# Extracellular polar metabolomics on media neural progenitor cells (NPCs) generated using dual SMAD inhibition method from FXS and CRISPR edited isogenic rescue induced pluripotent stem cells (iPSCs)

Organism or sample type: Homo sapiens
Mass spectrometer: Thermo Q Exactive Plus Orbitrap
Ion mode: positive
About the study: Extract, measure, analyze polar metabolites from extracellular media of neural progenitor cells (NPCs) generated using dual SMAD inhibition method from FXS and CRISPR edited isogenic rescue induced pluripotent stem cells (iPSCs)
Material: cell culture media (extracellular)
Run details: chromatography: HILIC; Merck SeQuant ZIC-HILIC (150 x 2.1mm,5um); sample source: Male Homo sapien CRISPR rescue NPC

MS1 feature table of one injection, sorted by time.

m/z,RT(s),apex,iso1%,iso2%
72.045,373,7.8e4,-,-
248.170,373,7.5e4,-,-
196.144,373,7.0e4,-,-
218.129,373,6.5e4,-,-
122.077,373,6.2e4,-,-
96.064,375,9.4e4,-,-
352.164,375,9.0e4,-,-
476.306,375,7.6e4,-,-
146.117,375,6.4e4,-,-
117.066,375,5.9e4,-,-
107.061,376,4.8e5,-,-
146.081,376,3.5e5,-,-
142.097,376,2.9e5,-,-
344.227,376,1.5e5,-,-
202.107,376,1.2e5,-,-
71.061,376,8.6e4,-,-
89.071,376,7.8e4,-,-
73.077,378,3.7e5,-,-
208.144,378,2.4e5,-,-
108.068,378,1.3e5,-,-
147.076,378,9.6e4,-,-
150.102,378,9.0e4,-,-
245.149,378,6.1e4,-,-
196.108,378,5.8e4,-,-
108.045,378,5.5e4,-,-
133.097,379,2.8e5,-,-
143.154,379,1.4e5,-,-
194.092,379,1.4e5,-,-
154.053,379,1.1e5,-,-
239.248,379,1.0e5,-,-
130.134,379,5.9e4,-,-
211.144,379,5.8e4,-,-
113.071,380,3.8e5,-,-
174.038,380,3.3e5,-,-
126.074,380,1.8e5,-,-
178.107,380,1.6e5,-,-
283.175,380,1.2e5,-,-
192.087,380,1.1e5,-,-
163.108,380,1.0e5,-,-
261.144,380,9.8e4,-,-
